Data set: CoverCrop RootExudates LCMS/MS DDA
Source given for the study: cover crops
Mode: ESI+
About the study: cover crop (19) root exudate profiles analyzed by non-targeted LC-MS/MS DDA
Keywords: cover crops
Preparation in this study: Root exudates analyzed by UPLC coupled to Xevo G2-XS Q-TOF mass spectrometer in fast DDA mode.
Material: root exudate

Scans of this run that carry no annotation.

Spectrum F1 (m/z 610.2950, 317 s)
| m/z | rel. int. |
|---|---|
| 72.084 | 2 |
| 140.109 | 3 |
| 149.092 | 5 |
| 149.102 | 4 |
| 164.069 | 2 |
| 165.056 | 5 |
| 182.082 | 51 |
| 183.086 | 4 |
| 220.169 | 100 |
| 221.175 | 10 |
| 248.166 | 30 |
| 249.169 | 4 |
| 263.143 | 3 |
| 345.146 | 5 |
| 411.229 | 32 |
| 412.232 | 5 |
| 610.299 | 2 |

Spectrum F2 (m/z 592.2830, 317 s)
| m/z | rel. int. |
|---|---|
| 72.080 | 4 |
| 149.096 | 7 |
| 182.082 | 36 |
| 220.171 | 100 |
| 221.175 | 11 |
| 248.166 | 20 |
| 335.751 | 3 |
| 345.149 | 4 |
| 411.229 | 24 |
| 412.239 | 4 |
| 464.832 | 5 |
| 521.361 | 7 |
| 521.384 | 4 |
| 521.861 | 5 |
| 529.874 | 4 |
| 530.378 | 4 |
| 584.403 | 4 |
| 592.283 | 4 |

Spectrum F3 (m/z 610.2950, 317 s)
| m/z | rel. int. |
|---|---|
| 72.083 | 3 |
| 149.098 | 7 |
| 164.069 | 3 |
| 164.079 | 2 |
| 165.056 | 8 |
| 182.082 | 41 |
| 220.170 | 100 |
| 221.173 | 7 |
| 248.166 | 28 |
| 249.170 | 3 |
| 345.147 | 6 |
| 411.227 | 31 |
| 412.232 | 8 |

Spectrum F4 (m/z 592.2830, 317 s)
| m/z | rel. int. |
|---|---|
| 118.064 | 5 |
| 136.078 | 6 |
| 149.099 | 6 |
| 164.067 | 5 |
| 165.057 | 6 |
| 182.081 | 39 |
| 220.171 | 100 |
| 221.172 | 6 |
| 248.165 | 19 |
| 248.185 | 4 |
| 408.281 | 4 |
| 408.304 | 5 |
| 411.227 | 19 |
| 411.241 | 7 |
| 521.371 | 9 |
| 521.862 | 4 |
| 521.883 | 6 |
| 584.902 | 6 |

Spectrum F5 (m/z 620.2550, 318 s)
| m/z | rel. int. |
|---|---|
| 138.092 | 100 |
| 146.060 | 7 |
| 166.087 | 48 |
| 228.108 | 7 |
| 273.091 | 16 |
| 274.120 | 21 |
| 292.131 | 32 |
| 293.114 | 17 |
| 310.148 | 8 |
| 311.141 | 67 |
| 312.143 | 8 |
| 319.090 | 7 |
| 392.155 | 8 |
| 393.151 | 9 |
| 455.195 | 12 |
| 577.381 | 8 |
| 577.402 | 20 |
| 603.238 | 7 |

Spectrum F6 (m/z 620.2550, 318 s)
| m/z | rel. int. |
|---|---|
| 133.085 | 5 |
| 138.092 | 100 |
| 166.088 | 33 |
| 273.083 | 11 |
| 273.094 | 7 |
| 274.120 | 25 |
| 282.121 | 7 |
| 290.117 | 9 |
| 292.128 | 8 |
| 292.138 | 11 |
| 293.118 | 23 |
| 311.139 | 59 |
| 312.142 | 7 |
| 437.224 | 10 |
| 439.212 | 6 |
| 455.188 | 7 |
| 561.205 | 6 |
| 577.396 | 31 |

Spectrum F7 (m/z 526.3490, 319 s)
| m/z | rel. int. |
|---|---|
| 114.089 | 66 |
| 114.095 | 100 |
| 210.154 | 21 |
| 228.161 | 90 |
| 268.215 | 96 |
| 324.755 | 80 |
| 325.259 | 42 |
| 331.750 | 28 |
| 333.272 | 26 |
| 341.251 | 47 |
| 381.299 | 75 |
| 381.798 | 41 |
| 389.808 | 21 |
| 435.332 | 21 |
| 444.830 | 33 |
| 453.839 | 38 |
| 454.329 | 37 |
| 454.346 | 24 |

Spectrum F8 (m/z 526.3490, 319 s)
| m/z | rel. int. |
|---|---|
| 114.092 | 100 |
| 210.151 | 36 |
| 227.177 | 21 |
| 228.161 | 77 |
| 245.187 | 17 |
| 268.210 | 28 |
| 268.224 | 22 |
| 268.717 | 18 |
| 324.757 | 56 |
| 325.254 | 19 |
| 331.744 | 20 |
| 341.244 | 38 |
| 381.295 | 56 |
| 381.800 | 23 |
| 397.292 | 20 |
| 453.834 | 35 |
| 454.332 | 32 |
| 454.352 | 17 |

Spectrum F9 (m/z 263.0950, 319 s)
| m/z | rel. int. |
|---|---|
| 67.056 | 37 |
| 81.070 | 57 |
| 91.056 | 47 |
| 106.035 | 50 |
| 129.072 | 49 |
| 131.087 | 42 |
| 141.069 | 42 |
| 142.055 | 33 |
| 146.104 | 67 |
| 150.066 | 47 |
| 160.038 | 33 |
| 172.092 | 45 |
| 178.086 | 58 |
| 198.034 | 42 |
| 218.164 | 100 |
| 224.108 | 53 |
| 236.085 | 66 |
| 237.075 | 59 |

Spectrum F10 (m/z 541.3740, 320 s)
| m/z | rel. int. |
|---|---|
| 114.092 | 95 |
| 210.150 | 65 |
| 224.131 | 11 |
| 227.177 | 17 |
| 228.161 | 28 |
| 241.156 | 61 |
| 266.214 | 40 |
| 284.226 | 34 |
| 301.248 | 21 |
| 340.259 | 35 |
| 341.248 | 40 |
| 357.291 | 16 |
| 392.294 | 12 |
| 393.275 | 46 |
| 411.285 | 71 |
| 412.291 | 13 |
| 523.386 | 100 |
| 524.378 | 42 |

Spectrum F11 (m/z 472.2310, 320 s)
| m/z | rel. int. |
|---|---|
| 146.059 | 100 |

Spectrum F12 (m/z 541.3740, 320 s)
| m/z | rel. int. |
|---|---|
| 114.092 | 100 |
| 210.150 | 62 |
| 224.128 | 12 |
| 227.175 | 11 |
| 228.163 | 34 |
| 241.155 | 75 |
| 266.211 | 40 |
| 284.223 | 44 |
| 301.248 | 16 |
| 340.262 | 34 |
| 341.242 | 20 |
| 357.289 | 18 |
| 392.294 | 16 |
| 393.278 | 51 |
| 410.304 | 14 |
| 411.286 | 57 |
| 523.386 | 94 |
| 524.385 | 32 |

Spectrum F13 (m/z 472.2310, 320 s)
| m/z | rel. int. |
|---|---|
| 146.061 | 100 |

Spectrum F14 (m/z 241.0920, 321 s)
| m/z | rel. int. |
|---|---|
| 91.055 | 100 |
| 107.049 | 41 |
| 119.051 | 68 |
| 119.085 | 30 |
| 128.063 | 26 |
| 131.051 | 23 |
| 147.047 | 83 |
| 147.082 | 86 |
| 157.064 | 30 |
| 169.101 | 30 |
| 171.082 | 61 |
| 172.091 | 58 |
| 181.066 | 31 |
| 183.080 | 41 |
| 208.089 | 23 |
| 211.081 | 72 |
| 226.098 | 57 |
| 226.158 | 25 |

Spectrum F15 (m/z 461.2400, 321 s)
| m/z | rel. int. |
|---|---|
| 89.061 | 40 |
| 114.093 | 48 |
| 129.104 | 24 |
| 133.087 | 10 |
| 144.073 | 14 |
| 146.064 | 11 |
| 148.066 | 18 |
| 168.174 | 100 |
| 177.111 | 20 |
| 177.125 | 15 |
| 188.093 | 11 |
| 210.147 | 13 |
| 227.172 | 14 |
| 236.139 | 11 |
| 242.141 | 12 |
| 345.190 | 11 |
| 375.230 | 13 |
| 443.224 | 10 |

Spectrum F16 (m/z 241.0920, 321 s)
| m/z | rel. int. |
|---|---|
| 91.051 | 34 |
| 91.059 | 39 |
| 103.058 | 24 |
| 107.048 | 37 |
| 119.088 | 34 |
| 127.054 | 23 |
| 143.090 | 21 |
| 147.050 | 42 |
| 147.083 | 100 |
| 165.067 | 24 |
| 171.076 | 23 |
| 171.087 | 21 |
| 172.084 | 27 |
| 198.100 | 35 |
| 198.111 | 33 |
| 208.088 | 25 |
| 211.078 | 77 |
| 211.140 | 22 |

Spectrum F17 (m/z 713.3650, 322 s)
| m/z | rel. int. |
|---|---|
| 120.081 | 25 |
| 146.060 | 22 |
| 222.186 | 8 |
| 240.197 | 5 |
| 247.109 | 7 |
| 250.182 | 5 |
| 265.118 | 100 |
| 266.122 | 10 |
| 268.191 | 26 |
| 269.194 | 3 |
| 413.244 | 3 |
| 446.192 | 12 |
| 514.291 | 13 |
| 515.293 | 3 |
| 532.301 | 82 |
| 533.305 | 24 |
| 713.364 | 7 |

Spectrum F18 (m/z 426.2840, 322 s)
| m/z | rel. int. |
|---|---|
| 100.110 | 11 |
| 100.117 | 12 |
| 114.093 | 100 |
| 148.123 | 17 |
| 155.131 | 11 |
| 196.168 | 12 |
| 209.163 | 10 |
| 210.151 | 33 |
| 213.196 | 17 |
| 213.207 | 8 |
| 226.191 | 7 |
| 228.161 | 15 |
| 268.218 | 16 |
| 268.714 | 14 |
| 322.252 | 12 |
| 326.280 | 15 |
| 333.267 | 10 |
| 340.264 | 7 |

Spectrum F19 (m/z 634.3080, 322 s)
| m/z | rel. int. |
|---|---|
| 70.066 | 4 |
| 146.061 | 9 |
| 183.150 | 7 |
| 211.144 | 3 |
| 243.110 | 13 |
| 243.121 | 9 |
| 259.105 | 3 |
| 279.134 | 100 |
| 280.138 | 12 |
| 305.114 | 3 |
| 356.197 | 68 |
| 357.201 | 14 |
| 379.166 | 3 |
| 396.193 | 7 |
| 424.187 | 13 |
| 537.279 | 2 |
| 565.266 | 18 |
| 566.271 | 8 |

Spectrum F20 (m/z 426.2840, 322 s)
| m/z | rel. int. |
|---|---|
| 100.110 | 15 |
| 114.091 | 100 |
| 148.124 | 19 |
| 155.130 | 28 |
| 182.155 | 16 |
| 182.163 | 14 |
| 196.172 | 36 |
| 196.181 | 13 |
| 210.150 | 49 |
| 213.196 | 25 |
| 226.193 | 16 |
| 227.183 | 14 |
| 228.161 | 16 |
| 268.210 | 13 |
| 276.727 | 26 |
| 326.274 | 13 |
| 326.286 | 15 |
| 340.266 | 21 |

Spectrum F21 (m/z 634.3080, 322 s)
| m/z | rel. int. |
|---|---|
| 146.060 | 7 |
| 183.147 | 4 |
| 211.146 | 3 |
| 243.113 | 20 |
| 259.108 | 6 |
| 279.134 | 100 |
| 280.140 | 8 |
| 356.197 | 71 |
| 357.202 | 10 |
| 379.171 | 3 |
| 396.191 | 7 |
| 397.199 | 4 |
| 424.188 | 14 |
| 425.197 | 4 |
| 537.262 | 2 |
| 565.264 | 20 |
| 566.270 | 4 |

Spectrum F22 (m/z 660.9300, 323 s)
| m/z | rel. int. |
|---|---|
| 498.276 | 80 |
| 580.442 | 96 |
| 644.256 | 100 |

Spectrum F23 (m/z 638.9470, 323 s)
| m/z | rel. int. |
|---|---|
| 114.096 | 28 |
| 210.150 | 47 |
| 228.166 | 31 |
| 381.299 | 32 |
| 444.834 | 40 |
| 501.379 | 25 |
| 510.378 | 29 |
| 510.399 | 58 |
| 566.434 | 37 |
| 566.909 | 52 |
| 566.929 | 66 |
| 567.414 | 77 |
| 621.442 | 26 |
| 629.958 | 91 |
| 630.439 | 50 |
| 630.464 | 100 |
| 630.960 | 71 |
| 631.461 | 32 |

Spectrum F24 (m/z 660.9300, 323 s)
| m/z | rel. int. |
|---|---|
| 177.101 | 84 |
| 468.763 | 81 |
| 524.344 | 72 |
| 614.440 | 100 |
| 644.263 | 91 |

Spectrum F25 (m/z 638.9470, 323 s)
| m/z | rel. int. |
|---|---|
| 114.092 | 35 |
| 228.161 | 20 |
| 341.245 | 36 |
| 388.293 | 28 |
| 453.831 | 18 |
| 454.346 | 25 |
| 510.377 | 27 |
| 566.435 | 25 |
| 566.922 | 73 |
| 567.425 | 71 |
| 573.411 | 24 |
| 573.917 | 18 |
| 575.435 | 34 |
| 621.441 | 26 |
| 629.955 | 66 |
| 630.454 | 100 |
| 630.951 | 62 |
| 631.456 | 20 |

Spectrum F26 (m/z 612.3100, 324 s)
| m/z | rel. int. |
|---|---|
| 118.087 | 16 |
| 133.102 | 8 |
| 151.112 | 8 |
| 164.071 | 8 |
| 165.055 | 10 |
| 182.082 | 99 |
| 222.185 | 100 |
| 223.189 | 10 |
| 240.196 | 49 |
| 241.200 | 6 |
| 250.181 | 20 |
| 263.139 | 7 |
| 268.191 | 65 |
| 345.145 | 12 |
| 413.243 | 32 |
| 414.247 | 7 |
| 431.254 | 51 |
| 432.258 | 12 |

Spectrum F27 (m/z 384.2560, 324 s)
| m/z | rel. int. |
|---|---|
| 114.091 | 100 |
| 115.096 | 6 |
| 155.129 | 16 |
| 166.122 | 5 |
| 196.173 | 20 |
| 199.184 | 4 |
| 209.168 | 17 |
| 210.150 | 5 |
| 212.174 | 7 |
| 213.199 | 8 |
| 220.187 | 7 |
| 227.173 | 7 |
| 228.166 | 7 |
| 230.223 | 4 |
| 279.208 | 6 |
| 326.279 | 13 |
| 327.290 | 5 |
| 341.243 | 4 |

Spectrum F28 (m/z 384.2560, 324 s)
| m/z | rel. int. |
|---|---|
| 96.080 | 4 |
| 100.114 | 6 |
| 114.092 | 100 |
| 115.093 | 5 |
| 148.121 | 5 |
| 155.129 | 11 |
| 155.136 | 7 |
| 164.143 | 4 |
| 166.125 | 4 |
| 196.170 | 8 |
| 209.167 | 6 |
| 212.180 | 4 |
| 213.195 | 9 |
| 220.182 | 5 |
| 226.191 | 4 |
| 227.175 | 7 |
| 228.163 | 7 |
| 326.281 | 20 |

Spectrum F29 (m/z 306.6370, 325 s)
| m/z | rel. int. |
|---|---|
| 72.081 | 29 |
| 81.071 | 9 |
| 91.053 | 32 |
| 91.060 | 14 |
| 103.054 | 14 |
| 105.070 | 24 |
| 118.066 | 61 |
| 119.049 | 27 |
| 120.080 | 24 |
| 123.044 | 35 |
| 133.103 | 33 |
| 136.076 | 100 |
| 147.045 | 25 |
| 151.113 | 12 |
| 165.055 | 50 |
| 165.064 | 11 |
| 222.189 | 10 |
| 290.211 | 9 |

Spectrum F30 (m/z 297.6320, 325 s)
| m/z | rel. int. |
|---|---|
| 72.081 | 65 |
| 72.086 | 17 |
| 91.052 | 36 |
| 91.059 | 16 |
| 103.053 | 16 |
| 105.067 | 19 |
| 105.072 | 27 |
| 118.066 | 72 |
| 119.050 | 43 |
| 119.069 | 20 |
| 120.077 | 32 |
| 120.084 | 23 |
| 123.045 | 58 |
| 133.104 | 32 |
| 136.076 | 100 |
| 147.044 | 20 |
| 165.054 | 46 |
| 222.186 | 16 |

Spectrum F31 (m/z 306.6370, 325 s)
| m/z | rel. int. |
|---|---|
| 72.082 | 40 |
| 91.050 | 18 |
| 91.056 | 40 |
| 103.057 | 14 |
| 105.072 | 13 |
| 107.089 | 11 |
| 109.102 | 11 |
| 118.066 | 94 |
| 119.050 | 44 |
| 120.078 | 12 |
| 120.087 | 12 |
| 123.044 | 27 |
| 133.102 | 20 |
| 135.089 | 10 |
| 136.077 | 100 |
| 147.045 | 26 |
| 165.055 | 36 |
| 182.083 | 11 |

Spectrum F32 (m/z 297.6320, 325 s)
| m/z | rel. int. |
|---|---|
| 72.081 | 33 |
| 91.054 | 27 |
| 103.056 | 9 |
| 105.072 | 26 |
| 118.067 | 75 |
| 119.046 | 17 |
| 119.056 | 14 |
| 120.079 | 10 |
| 123.041 | 12 |
| 123.048 | 16 |
| 133.100 | 14 |
| 133.109 | 10 |
| 136.077 | 100 |
| 147.044 | 30 |
| 165.058 | 36 |
| 166.062 | 11 |
| 216.137 | 14 |
| 216.146 | 9 |

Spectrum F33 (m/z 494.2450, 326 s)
| m/z | rel. int. |
|---|---|
| 365.244 | 100 |

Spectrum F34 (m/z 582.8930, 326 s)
| m/z | rel. int. |
|---|---|
| 114.092 | 48 |
| 210.150 | 25 |
| 228.162 | 37 |
| 268.212 | 25 |
| 324.757 | 37 |
| 341.244 | 40 |
| 388.287 | 19 |
| 397.800 | 19 |
| 437.832 | 18 |
| 437.849 | 17 |
| 438.336 | 21 |
| 444.833 | 20 |
| 453.835 | 25 |
| 454.337 | 29 |
| 501.374 | 26 |
| 510.381 | 100 |
| 510.882 | 43 |
| 573.905 | 39 |

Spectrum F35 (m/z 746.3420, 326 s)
| m/z | rel. int. |
|---|---|
| 110.072 | 2 |
| 156.077 | 7 |
| 376.163 | 7 |
| 710.334 | 4 |
| 728.339 | 100 |
| 729.344 | 40 |

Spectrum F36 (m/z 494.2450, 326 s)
| m/z | rel. int. |
|---|---|
| 494.269 | 100 |

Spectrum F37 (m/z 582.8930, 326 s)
| m/z | rel. int. |
|---|---|
| 114.091 | 97 |
| 228.156 | 39 |
| 228.169 | 33 |
| 324.754 | 35 |
| 341.244 | 66 |
| 381.301 | 26 |
| 388.287 | 23 |
| 437.842 | 81 |
| 438.340 | 37 |
| 453.834 | 42 |
| 454.337 | 53 |
| 501.871 | 26 |
| 510.375 | 100 |
| 510.877 | 70 |
| 511.380 | 27 |
| 573.914 | 27 |
| 574.411 | 30 |
| 574.917 | 26 |

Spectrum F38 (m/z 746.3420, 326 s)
| m/z | rel. int. |
|---|---|
| 156.078 | 10 |
| 376.163 | 7 |
| 710.330 | 2 |
| 728.340 | 100 |
| 729.343 | 47 |
| 746.352 | 17 |

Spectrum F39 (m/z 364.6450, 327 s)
| m/z | rel. int. |
|---|---|
| 81.072 | 5 |
| 84.051 | 5 |
| 91.052 | 5 |
| 93.045 | 6 |
| 98.062 | 7 |
| 110.072 | 100 |
| 118.067 | 15 |
| 120.077 | 4 |
| 121.104 | 11 |
| 136.078 | 6 |
| 146.062 | 17 |
| 156.078 | 74 |
| 157.076 | 5 |
| 175.086 | 6 |
| 177.127 | 4 |
| 180.139 | 48 |
| 181.149 | 5 |
| 203.080 | 11 |

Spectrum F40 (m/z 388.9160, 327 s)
| m/z | rel. int. |
|---|---|
| 96.081 | 6 |
| 100.112 | 13 |
| 114.092 | 100 |
| 115.098 | 7 |
| 148.123 | 7 |
| 155.129 | 9 |
| 155.138 | 7 |
| 182.154 | 8 |
| 196.167 | 10 |
| 210.152 | 12 |
| 212.175 | 6 |
| 213.197 | 12 |
| 220.188 | 5 |
| 228.161 | 7 |
| 268.220 | 7 |
| 276.726 | 8 |
| 322.248 | 7 |
| 326.281 | 12 |

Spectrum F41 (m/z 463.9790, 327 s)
| m/z | rel. int. |
|---|---|
| 100.115 | 14 |
| 114.092 | 100 |
| 196.170 | 16 |
| 210.148 | 12 |
| 213.197 | 17 |
| 228.156 | 12 |
| 268.220 | 13 |
| 268.717 | 14 |
| 276.735 | 11 |
| 322.252 | 10 |
| 323.245 | 10 |
| 324.757 | 15 |
| 326.284 | 22 |
| 331.239 | 10 |
| 333.269 | 18 |
| 389.816 | 9 |
| 435.339 | 9 |
| 439.366 | 12 |

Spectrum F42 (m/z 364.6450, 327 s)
| m/z | rel. int. |
|---|---|
| 83.066 | 4 |
| 91.056 | 5 |
| 93.045 | 5 |
| 98.065 | 5 |
| 110.072 | 100 |
| 111.078 | 10 |
| 118.070 | 12 |
| 120.082 | 6 |
| 132.082 | 8 |
| 136.076 | 6 |
| 146.061 | 13 |
| 156.078 | 70 |
| 176.101 | 4 |
| 177.126 | 10 |
| 180.136 | 21 |
| 180.144 | 24 |
| 181.139 | 5 |
| 203.082 | 18 |

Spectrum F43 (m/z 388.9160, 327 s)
| m/z | rel. int. |
|---|---|
| 100.113 | 10 |
| 114.092 | 100 |
| 148.123 | 17 |
| 155.127 | 8 |
| 155.134 | 5 |
| 182.153 | 6 |
| 196.171 | 19 |
| 209.168 | 10 |
| 210.145 | 9 |
| 210.156 | 8 |
| 213.198 | 15 |
| 220.189 | 12 |
| 227.175 | 7 |
| 228.159 | 5 |
| 276.721 | 5 |
| 323.242 | 6 |
| 326.281 | 16 |
| 327.284 | 6 |

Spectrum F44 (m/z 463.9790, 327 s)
| m/z | rel. int. |
|---|---|
| 100.112 | 18 |
| 114.092 | 100 |
| 155.128 | 16 |
| 196.169 | 17 |
| 210.150 | 43 |
| 227.177 | 28 |
| 228.159 | 22 |
| 268.213 | 35 |
| 268.716 | 14 |
| 276.727 | 16 |
| 322.245 | 20 |
| 324.757 | 17 |
| 326.283 | 24 |
| 333.270 | 15 |
| 340.270 | 15 |
| 341.246 | 31 |
| 439.361 | 15 |
| 446.354 | 17 |

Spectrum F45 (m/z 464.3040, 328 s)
| m/z | rel. int. |
|---|---|
| 100.114 | 5 |
| 114.092 | 19 |
| 114.099 | 5 |
| 155.133 | 3 |
| 196.171 | 3 |
| 210.147 | 8 |
| 212.175 | 3 |
| 220.185 | 5 |
| 227.182 | 4 |
| 268.213 | 3 |
| 268.718 | 3 |
| 323.236 | 3 |
| 324.754 | 3 |
| 326.289 | 3 |
| 341.247 | 4 |
| 389.811 | 4 |
| 439.378 | 4 |
| 464.309 | 100 |

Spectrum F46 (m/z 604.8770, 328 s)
| m/z | rel. int. |
|---|---|
| 337.185 | 100 |

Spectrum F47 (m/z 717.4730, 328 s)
| m/z | rel. int. |
|---|---|
| 116.071 | 42 |
| 116.075 | 15 |
| 138.089 | 21 |
| 138.097 | 25 |
| 166.083 | 19 |
| 166.092 | 23 |
| 274.119 | 22 |
| 311.139 | 60 |
| 389.178 | 22 |
| 389.195 | 16 |
| 437.181 | 75 |
| 438.188 | 17 |
| 439.197 | 41 |
| 552.245 | 23 |
| 557.244 | 20 |
| 574.273 | 24 |
| 602.262 | 100 |
| 603.262 | 49 |

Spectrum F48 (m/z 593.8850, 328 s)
| m/z | rel. int. |
|---|---|
| 114.089 | 18 |
| 114.096 | 21 |
| 210.150 | 26 |
| 228.159 | 15 |
| 351.745 | 20 |
| 408.283 | 38 |
| 408.786 | 17 |
| 408.806 | 14 |
| 464.826 | 77 |
| 465.328 | 49 |
| 521.370 | 100 |
| 521.868 | 59 |
| 522.369 | 24 |
| 528.355 | 17 |
| 529.877 | 14 |
| 584.915 | 13 |
| 585.402 | 28 |
| 585.903 | 16 |

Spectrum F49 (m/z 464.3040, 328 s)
| m/z | rel. int. |
|---|---|
| 100.113 | 30 |
| 114.091 | 100 |
| 148.123 | 11 |
| 155.130 | 22 |
| 182.155 | 13 |
| 196.164 | 12 |
| 196.171 | 22 |
| 210.149 | 45 |
| 220.190 | 16 |
| 268.230 | 12 |
| 268.715 | 13 |
| 276.726 | 15 |
| 322.248 | 13 |
| 323.238 | 18 |
| 326.282 | 18 |
| 389.810 | 27 |
| 436.319 | 18 |
| 439.363 | 13 |

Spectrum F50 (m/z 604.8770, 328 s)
| m/z | rel. int. |
|---|---|
| 477.320 | 85 |
| 540.872 | 100 |

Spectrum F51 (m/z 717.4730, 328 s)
| m/z | rel. int. |
|---|---|
| 116.070 | 30 |
| 138.091 | 57 |
| 166.084 | 30 |
| 166.094 | 20 |
| 274.119 | 52 |
| 290.113 | 20 |
| 311.139 | 67 |
| 312.139 | 28 |
| 437.180 | 71 |
| 438.185 | 32 |
| 439.187 | 24 |
| 439.204 | 54 |
| 574.266 | 26 |
| 602.241 | 25 |
| 602.264 | 100 |
| 603.266 | 45 |
| 699.314 | 25 |
| 700.321 | 27 |

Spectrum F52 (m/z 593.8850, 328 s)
| m/z | rel. int. |
|---|---|
| 114.091 | 14 |
| 210.148 | 13 |
| 245.186 | 15 |
| 335.750 | 17 |
| 341.246 | 21 |
| 342.738 | 12 |
| 351.744 | 21 |
| 392.291 | 13 |
| 408.286 | 53 |
| 408.786 | 33 |
| 409.282 | 14 |
| 464.825 | 54 |
| 465.328 | 47 |
| 521.367 | 100 |
| 521.871 | 73 |
| 522.379 | 23 |
| 584.892 | 20 |
| 585.399 | 16 |

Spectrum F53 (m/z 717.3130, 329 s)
| m/z | rel. int. |
|---|---|
| 116.073 | 38 |
| 138.092 | 69 |
| 166.088 | 41 |
| 273.094 | 17 |
| 274.118 | 41 |
| 290.116 | 15 |
| 311.139 | 79 |
| 311.155 | 22 |
| 312.146 | 14 |
| 389.179 | 22 |
| 437.182 | 58 |
| 439.204 | 34 |
| 440.200 | 15 |
| 552.238 | 24 |
| 602.261 | 100 |
| 603.269 | 27 |
| 699.311 | 14 |
| 717.315 | 25 |

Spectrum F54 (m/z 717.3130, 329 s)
| m/z | rel. int. |
|---|---|
| 116.070 | 25 |
| 138.092 | 29 |
| 166.083 | 27 |
| 166.092 | 28 |
| 274.118 | 28 |
| 290.115 | 26 |
| 292.133 | 16 |
| 311.142 | 77 |
| 312.144 | 19 |
| 437.184 | 53 |
| 439.199 | 50 |
| 552.237 | 21 |
| 574.266 | 30 |
| 602.260 | 100 |
| 602.285 | 29 |
| 603.266 | 28 |
| 660.342 | 15 |
| 699.316 | 19 |

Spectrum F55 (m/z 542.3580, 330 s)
| m/z | rel. int. |
|---|---|
| 114.092 | 100 |
| 115.100 | 3 |
| 228.161 | 69 |
| 229.164 | 4 |
| 245.182 | 5 |
| 245.196 | 4 |
| 279.206 | 10 |
| 280.203 | 4 |
| 297.222 | 4 |
| 298.206 | 7 |
| 410.292 | 4 |
| 410.307 | 5 |
| 410.323 | 3 |
| 411.282 | 12 |
| 411.313 | 4 |
| 524.355 | 6 |
| 524.374 | 13 |
| 525.372 | 4 |

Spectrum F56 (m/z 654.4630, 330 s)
| m/z | rel. int. |
|---|---|
| 114.092 | 13 |
| 184.073 | 9 |
| 227.177 | 29 |
| 284.223 | 9 |
| 354.245 | 14 |
| 397.312 | 20 |
| 411.290 | 8 |
| 414.335 | 18 |
| 438.126 | 8 |
| 454.341 | 14 |
| 493.657 | 14 |
| 510.398 | 28 |
| 524.366 | 22 |
| 527.423 | 9 |
| 636.469 | 100 |
| 637.463 | 59 |
| 638.452 | 14 |
| 643.134 | 10 |

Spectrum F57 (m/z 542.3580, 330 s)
| m/z | rel. int. |
|---|---|
| 114.092 | 100 |
| 210.152 | 5 |
| 227.176 | 11 |
| 227.191 | 5 |
| 228.159 | 87 |
| 229.159 | 6 |
| 245.186 | 11 |
| 279.212 | 15 |
| 280.195 | 7 |
| 297.221 | 4 |
| 298.199 | 6 |
| 392.296 | 3 |
| 393.289 | 4 |
| 410.300 | 16 |
| 411.291 | 15 |
| 412.283 | 4 |
| 524.371 | 17 |
| 524.391 | 6 |

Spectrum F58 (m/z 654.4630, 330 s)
| m/z | rel. int. |
|---|---|
| 114.090 | 11 |
| 114.096 | 13 |
| 227.176 | 26 |
| 228.158 | 9 |
| 241.155 | 11 |
| 325.129 | 9 |
| 341.255 | 11 |
| 397.309 | 35 |
| 414.337 | 20 |
| 454.326 | 15 |
| 454.354 | 11 |
| 510.393 | 11 |
| 511.408 | 10 |
| 524.369 | 17 |
| 527.421 | 14 |
| 636.468 | 100 |
| 637.470 | 55 |
| 638.457 | 13 |

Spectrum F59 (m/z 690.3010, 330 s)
| m/z | rel. int. |
|---|---|
| 116.072 | 85 |
| 138.092 | 100 |
| 146.060 | 17 |
| 166.086 | 49 |
| 166.095 | 25 |
| 265.126 | 17 |
| 311.142 | 31 |
| 394.178 | 64 |
| 410.172 | 60 |
| 411.169 | 14 |
| 412.192 | 37 |
| 529.240 | 18 |
| 557.236 | 21 |
| 557.252 | 27 |
| 575.248 | 66 |
| 576.258 | 30 |
| 668.467 | 16 |
| 690.292 | 19 |

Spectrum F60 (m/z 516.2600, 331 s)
| m/z | rel. int. |
|---|---|
| 210.146 | 100 |
